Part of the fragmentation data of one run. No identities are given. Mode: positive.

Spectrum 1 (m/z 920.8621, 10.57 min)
(88.1142, 31) | (311.2374, 1) | (575.5385, 15) | (623.5396, 3) |
(647.5033, 1) | (903.7754, 3) | (920.8561, 100)

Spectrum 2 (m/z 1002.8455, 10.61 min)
(88.1137, 2) | (657.5812, 19) | (659.5951, 1) | (673.5155, 1) |
(679.5591, 3) | (681.5809, 2) | (705.5790, 2) | (897.8873, 2) |
(985.8102, 5) | (1002.8463, 100)

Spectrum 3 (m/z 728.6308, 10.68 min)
(189.1665, 3) | (287.2759, 7) | (301.2881, 23) | (313.2888, 7) |
(329.2539, 3) | (337.2750, 4) | (383.3670, 100) | (392.2940, 3) |
(711.6017, 13) | (728.6313, 45)

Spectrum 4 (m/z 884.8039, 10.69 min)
(295.2430, 2) | (313.2543, 7) | (537.5231, 98) | (563.5390, 18) |
(585.5208, 3) | (611.5384, 61) | (625.5182, 23) | (627.5311, 3) |
(867.7780, 50) | (884.7985, 100)

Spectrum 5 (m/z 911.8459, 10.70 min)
(313.2527, 5) | (563.5389, 62) | (564.5420, 100) | (566.5562, 6) |
(611.5374, 25) | (612.5420, 51) | (638.5562, 12) | (651.5325, 10) |
(652.5363, 26) | (894.7969, 79)

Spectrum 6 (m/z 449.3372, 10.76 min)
(59.0622, 44) | (88.1154, 6) | (89.1187, 5) | (102.1256, 8) |
(348.3266, 2) | (449.3409, 100)

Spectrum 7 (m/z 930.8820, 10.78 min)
(601.5168, 10) | (603.5339, 56) | (605.5493, 10) | (608.5682, 8) |
(609.5696, 8) | (629.5461, 24) | (631.5648, 100) | (633.5802, 17) |
(657.5804, 13) | (913.8166, 14)

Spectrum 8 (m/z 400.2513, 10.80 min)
(88.1145, 100) | (88.9157, 3) | (89.0680, 4) | (102.1282, 7) |
(121.0627, 7) | (209.1169, 5) | (227.1306, 4) | (271.1536, 24) |
(383.2778, 40) | (400.2498, 36)

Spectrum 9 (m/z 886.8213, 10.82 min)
(537.5213, 18) | (563.5359, 19) | (587.5342, 18) | (589.5525, 41) |
(599.5012, 6) | (601.5168, 7) | (613.5534, 37) | (627.5316, 9) |
(869.7928, 36) | (886.8138, 100)

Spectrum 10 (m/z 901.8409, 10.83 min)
(599.5042, 11) | (600.5042, 16) | (601.5212, 42) | (602.5201, 100) |
(603.5126, 9) | (603.5341, 20) | (604.5355, 77) | (628.5364, 16) |
(866.7747, 9) | (884.7810, 25)

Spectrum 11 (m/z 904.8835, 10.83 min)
(263.2364, 4) | (575.5005, 46) | (577.5175, 11) | (579.5325, 10) |
(603.5309, 100) | (605.5461, 80) | (607.5617, 73) | (631.5629, 52) |
(633.5796, 4) | (887.8025, 8)

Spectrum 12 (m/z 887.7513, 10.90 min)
(565.5525, 16) | (566.5580, 26) | (586.5228, 3) | (601.5139, 3) |
(602.5170, 8) | (604.5386, 5) | (613.5578, 7) | (614.5555, 11) |
(870.7903, 11) | (887.7435, 100)

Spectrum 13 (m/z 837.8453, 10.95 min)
(537.5212, 16) | (538.5244, 29) | (552.5031, 5) | (563.5386, 46) |
(564.5417, 100) | (566.5599, 9) | (578.5191, 12) | (654.6133, 5) |
(778.6068, 10) | (820.7797, 19)

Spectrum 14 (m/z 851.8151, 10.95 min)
(552.5036, 27) | (552.5300, 32) | (563.5328, 26) | (577.5132, 38) |
(577.5540, 32) | (578.5317, 100) | (578.5667, 28) | (623.5079, 32) |
(764.5206, 31) | (816.6725, 21)

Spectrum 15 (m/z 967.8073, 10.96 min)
(619.5919, 7) | (620.5845, 2) | (620.6129, 2) | (621.6010, 3) |
(882.7615, 3) | (885.7827, 15) | (885.8234, 2) | (907.6076, 2) |
(950.8691, 7) | (967.7983, 100)

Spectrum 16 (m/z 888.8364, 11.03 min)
(565.5551, 30) | (587.5339, 7) | (589.5533, 18) | (591.5693, 20) |
(601.5172, 12) | (603.5334, 8) | (615.5687, 49) | (856.8327, 7) |
(871.8105, 21) | (888.8311, 100)

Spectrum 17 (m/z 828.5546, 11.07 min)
(600.4989, 1) | (623.5068, 1) | (645.4857, 13) | (741.4980, 1) |
(755.7379, 1) | (769.4727, 13) | (769.5924, 1) | (828.5480, 100)

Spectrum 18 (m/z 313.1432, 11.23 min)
(91.0559, 81) | (105.0298, 8) | (149.0244, 100) | (205.0860, 41) |
(212.1416, 5) | (241.9320, 4) | (269.0403, 11) | (295.2050, 5) |
(296.1926, 11) | (313.1468, 54)

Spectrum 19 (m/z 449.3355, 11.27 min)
(59.0634, 46) | (88.1119, 4) | (102.1292, 4) | (350.3461, 1) |
(379.9234, 1) | (389.1369, 1) | (414.2939, 1) | (419.3163, 2) |
(449.3403, 100)

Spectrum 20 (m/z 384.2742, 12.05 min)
(88.1147, 33) | (102.1296, 15) | (193.0834, 10) | (227.1272, 5) |
(255.1225, 24) | (288.9293, 7) | (297.2267, 12) | (367.2036, 6) |
(367.2559, 7) | (384.2773, 100)

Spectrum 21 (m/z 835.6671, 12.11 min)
(184.0732, 6) | (185.0760, 1) | (650.5208, 1) | (652.5979, 11) |
(734.5673, 2) | (748.5144, 1) | (775.5037, 1) | (776.5916, 19) |
(835.6597, 100)

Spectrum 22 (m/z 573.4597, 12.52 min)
(59.0637, 15) | (88.1125, 3) | (413.2661, 4) | (415.2765, 1) |
(453.1935, 1) | (488.2357, 1) | (513.1569, 2) | (513.2352, 4) |
(556.2802, 4) | (573.4639, 100)

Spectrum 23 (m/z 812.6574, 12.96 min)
(184.0731, 30) | (185.0768, 3) | (197.0814, 13) | (341.3044, 9) |
(627.5327, 100) | (671.5012, 8) | (725.5302, 2) | (753.5168, 5) |
(769.4756, 6) | (795.6253, 13)

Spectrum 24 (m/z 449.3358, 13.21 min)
(59.0631, 43) | (88.1137, 2) | (102.1288, 2) | (350.3433, 2) |
(388.9914, 1) | (449.3385, 100)

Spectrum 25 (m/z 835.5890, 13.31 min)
(184.0732, 38) | (185.0755, 4) | (650.5254, 8) | (652.5995, 51) |
(734.5712, 15) | (748.5157, 8) | (776.5905, 100)

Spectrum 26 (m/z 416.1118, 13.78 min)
(88.1132, 100) | (319.2812, 5) | (353.9077, 6) | (355.8924, 14) |
(355.9578, 8) | (355.9940, 6) | (380.9220, 6) | (399.2405, 8) |
(399.3304, 8) | (416.1121, 52)

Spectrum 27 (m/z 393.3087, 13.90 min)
(57.0728, 4) | (71.0876, 4) | (149.0233, 100) | (150.0264, 95) |
(151.0284, 56) | (167.0343, 10) | (168.0367, 11) | (169.0384, 8) |
(280.1635, 6) | (281.1642, 10)

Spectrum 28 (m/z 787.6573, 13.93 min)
(184.0734, 38) | (185.0776, 2) | (397.2896, 2) | (646.4874, 1) |
(769.6749, 1) | (785.1400, 1) | (787.6600, 100)

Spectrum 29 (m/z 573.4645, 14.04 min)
(59.0634, 15) | (356.2775, 1) | (414.2701, 2) | (415.2733, 4) |
(453.1911, 4) | (490.2731, 1) | (513.1836, 1) | (513.2418, 3) |
(556.4329, 4) | (573.4630, 100)

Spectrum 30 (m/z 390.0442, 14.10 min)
(88.1136, 100) | (107.9680, 23) | (276.8924, 32) | (294.9175, 44) |
(312.9270, 23) | (329.8652, 37) | (329.9147, 23) | (346.0164, 24) |
(355.2837, 33) | (373.3004, 32)

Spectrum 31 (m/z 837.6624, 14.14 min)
(184.0733, 4) | (651.5310, 3) | (652.5355, 26) | (654.6152, 50) |
(778.6062, 100)

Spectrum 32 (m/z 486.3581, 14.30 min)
(59.0642, 1) | (88.1135, 27) | (102.1302, 2) | (357.1443, 2) |
(399.2450, 2) | (401.1502, 2) | (469.4190, 1) | (486.3527, 100)

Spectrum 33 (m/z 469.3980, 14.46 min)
(88.1140, 23) | (102.1291, 12) | (133.0872, 9) | (283.1708, 13) |
(284.1774, 22) | (349.0728, 6) | (382.1992, 7) | (452.2002, 13) |
(452.3685, 8) | (469.3969, 100)

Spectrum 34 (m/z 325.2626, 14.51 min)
(84.0822, 7) | (88.1137, 100) | (139.0131, 4) | (181.0572, 4) |
(223.1083, 9) | (224.1121, 7) | (238.1553, 19) | (242.1879, 16) |
(264.9934, 20) | (265.0434, 4)

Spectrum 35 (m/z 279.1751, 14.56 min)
(88.1135, 16) | (98.9764, 100) | (149.0235, 52) | (158.9964, 46) |
(159.0328, 62) | (201.0460, 25) | (205.0857, 6) | (219.0172, 3) |
(219.0540, 20) | (219.0899, 17)

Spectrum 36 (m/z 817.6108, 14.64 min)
(184.0731, 14) | (185.0757, 3) | (186.0771, 1) | (413.2599, 1) |
(427.2394, 1) | (600.5206, 1) | (757.5563, 3) | (758.5207, 1) |
(759.5743, 3) | (817.6086, 100)

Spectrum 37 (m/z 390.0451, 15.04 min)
(88.1139, 100) | (102.1282, 13) | (107.9677, 14) | (276.8936, 23) |
(294.9114, 58) | (312.9293, 13) | (329.8630, 56) | (330.2505, 17) |
(355.0641, 39) | (355.2846, 23)

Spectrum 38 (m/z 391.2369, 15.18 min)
(71.0878, 3) | (113.1331, 2) | (121.0289, 2) | (149.0238, 100) |
(167.0342, 12) | (261.1488, 2) | (279.1595, 7)

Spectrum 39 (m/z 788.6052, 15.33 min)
(184.0734, 16) | (185.0763, 1) | (603.5316, 5) | (647.4999, 4) |
(745.4740, 1) | (786.1181, 1) | (788.6083, 100)

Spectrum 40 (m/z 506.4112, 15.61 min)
(88.1138, 42) | (102.1305, 8) | (116.1437, 100)

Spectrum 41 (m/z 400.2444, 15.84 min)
(88.1137, 100) | (102.1288, 5) | (271.1577, 22) | (339.9588, 6) |
(339.9834, 4) | (340.0721, 4) | (355.9955, 4) | (383.2728, 11) |
(383.2893, 5) | (400.2486, 62)

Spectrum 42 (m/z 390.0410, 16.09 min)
(88.1134, 100) | (264.0285, 18) | (271.9417, 26) | (276.8988, 32) |
(294.9094, 38) | (312.9287, 23) | (329.8621, 55) | (346.0261, 20) |
(348.9934, 26) | (355.2867, 42)

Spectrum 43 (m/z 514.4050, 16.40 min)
(88.1141, 100) | (102.1286, 3) | (413.2672, 73) | (454.2151, 5)

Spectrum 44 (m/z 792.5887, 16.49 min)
(184.0726, 12) | (651.5302, 14) | (734.5670, 2) | (749.4954, 1) |
(792.5803, 100)

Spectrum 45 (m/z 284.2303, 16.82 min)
(88.1135, 100) | (199.1824, 14) | (199.9616, 9) | (201.1569, 14) |
(224.0388, 11) | (239.1484, 16) | (242.1505, 12) | (249.1783, 10) |
(267.1476, 24) | (284.2336, 85)

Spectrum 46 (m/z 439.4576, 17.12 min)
(88.1140, 100) | (102.1284, 11) | (338.2115, 13) | (352.2041, 7) |
(352.2341, 9) | (352.3556, 13) | (379.2438, 4) | (398.2947, 7) |
(421.3376, 3) | (439.4605, 85)

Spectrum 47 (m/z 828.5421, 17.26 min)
(623.4997, 1) | (645.4833, 12) | (741.4707, 1) | (768.4921, 1) |
(769.4772, 14) | (828.5454, 100)

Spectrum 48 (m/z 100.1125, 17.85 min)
(53.0423, 4) | (55.0572, 100) | (83.0870, 71) | (100.1140, 83)

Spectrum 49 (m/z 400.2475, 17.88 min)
(74.0976, 7) | (88.1139, 100) | (121.0659, 4) | (165.0913, 6) |
(198.8960, 3) | (271.1537, 21) | (277.9499, 2) | (383.2739, 26) |
(400.2467, 61)

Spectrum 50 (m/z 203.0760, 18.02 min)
(82.9995, 100) | (101.0091, 72) | (101.9509, 2) | (102.1285, 3) |
(111.0046, 3) | (143.0182, 15) | (143.0556, 93) | (161.0669, 4) |
(161.9668, 3) | (203.0779, 14)

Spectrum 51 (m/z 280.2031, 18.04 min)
(98.9766, 100) | (99.9808, 26) | (158.9974, 46) | (159.0322, 37) |
(160.0022, 25) | (160.0374, 40) | (202.0485, 35) | (220.0602, 21) |
(238.1552, 23) | (280.2038, 47)

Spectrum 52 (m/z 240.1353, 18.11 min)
(84.0829, 9) | (85.0400, 19) | (127.0858, 52) | (149.0213, 9) |
(157.9827, 7) | (177.0473, 9) | (180.9760, 9) | (198.0851, 9) |
(223.1135, 10) | (240.1353, 100)

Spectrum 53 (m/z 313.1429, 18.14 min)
(91.0555, 60) | (149.0230, 100) | (205.0852, 28) | (212.1050, 3) |
(212.1308, 4) | (234.9224, 4) | (250.2177, 2) | (294.9070, 2) |
(296.2422, 3) | (313.1467, 37)

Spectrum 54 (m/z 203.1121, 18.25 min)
(82.9990, 100) | (101.0100, 77) | (111.0054, 9) | (143.0161, 19) |
(143.0267, 6) | (143.0568, 95) | (143.1153, 6) | (144.0192, 4) |
(144.0548, 4) | (203.1094, 47)

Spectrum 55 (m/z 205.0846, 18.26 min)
(84.9958, 40) | (102.9705, 15) | (103.0080, 47) | (118.0878, 100) |
(145.0135, 41) | (145.0237, 11) | (145.0556, 47) | (169.9614, 13) |
(170.9674, 11) | (205.0872, 17)

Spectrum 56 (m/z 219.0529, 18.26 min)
(54.9884, 6) | (71.9522, 3) | (98.9760, 100) | (158.9980, 19) |
(159.0325, 38) | (177.0498, 2)

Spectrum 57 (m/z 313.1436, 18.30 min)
(88.1189, 3) | (91.0547, 72) | (149.0235, 100) | (205.0880, 33) |
(212.1335, 5) | (234.9228, 3) | (239.0670, 7) | (296.1883, 3) |
(296.2279, 3) | (313.1436, 61)

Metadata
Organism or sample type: Mus musculus
Sample: genotype: db/db; health: diabetic; enos background: +/+; material: kidney
Title: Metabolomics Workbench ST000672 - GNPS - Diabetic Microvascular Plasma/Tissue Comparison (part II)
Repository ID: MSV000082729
